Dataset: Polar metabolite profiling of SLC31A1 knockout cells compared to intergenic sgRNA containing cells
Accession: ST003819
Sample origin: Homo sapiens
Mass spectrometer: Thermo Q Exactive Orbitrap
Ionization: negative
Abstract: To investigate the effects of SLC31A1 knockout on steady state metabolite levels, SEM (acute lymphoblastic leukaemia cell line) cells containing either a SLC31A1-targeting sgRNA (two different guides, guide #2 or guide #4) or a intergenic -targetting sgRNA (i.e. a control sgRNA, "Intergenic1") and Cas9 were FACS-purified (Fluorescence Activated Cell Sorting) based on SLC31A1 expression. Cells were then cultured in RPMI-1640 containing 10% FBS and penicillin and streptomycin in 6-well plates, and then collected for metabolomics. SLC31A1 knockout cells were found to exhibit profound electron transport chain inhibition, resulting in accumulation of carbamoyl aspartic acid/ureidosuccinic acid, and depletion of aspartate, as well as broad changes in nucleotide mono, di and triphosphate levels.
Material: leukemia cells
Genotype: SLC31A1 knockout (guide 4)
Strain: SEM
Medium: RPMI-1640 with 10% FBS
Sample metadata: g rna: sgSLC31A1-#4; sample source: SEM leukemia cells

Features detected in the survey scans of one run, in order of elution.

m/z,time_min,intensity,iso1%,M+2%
305.032,7.85,1.5e6,-,-
321.063,7.85,7.5e5,-,-
366.970,7.85,6.1e5,-,-
296.013,7.85,6.0e5,-,-
208.993,7.85,5.7e5,-,-
616.088,7.85,5.5e5,-,-
377.053,7.85,4.3e5,-,-
400.036,7.85,4.1e5,-,-
192.040,7.85,3.9e5,-,-
98.025,7.85,3.9e5,-,-
278.999,7.85,3.8e5,-,-
301.037,7.85,2.8e5,-,-
214.036,7.85,2.6e5,-,-
244.094,7.85,2.4e5,-,-
131.012,7.85,1.8e5,-,-
213.041,7.87,2.1e6,-,-
233.030,7.87,1.6e6,-,-
320.043,7.87,1.0e6,-,-
251.041,7.87,8.3e5,-,-
291.053,7.87,7.9e5,-,-
317.052,7.87,6.4e5,-,-
401.124,7.87,2.7e5,-,-
146.046,7.87,2.4e5,-,-
313.023,7.87,2.4e5,-,-
378.970,7.87,1.9e5,-,-
232.063,7.89,1.2e6,15,-
271.046,7.89,5.0e5,-,-
294.083,7.89,4.6e5,-,-
363.094,7.89,4.2e5,-,-
274.037,7.89,4.0e5,-,-
197.995,7.89,3.8e5,-,-
273.025,7.89,3.7e5,-,-
353.073,7.89,3.6e5,-,-
374.987,7.89,3.2e5,-,-
327.053,7.89,3.1e5,-,-
340.034,7.89,3.0e5,-,-
276.053,7.89,2.9e5,-,-
156.030,7.89,2.1e5,-,-
185.046,7.89,2.0e5,-,-
292.067,7.91,1.7e6,-,-
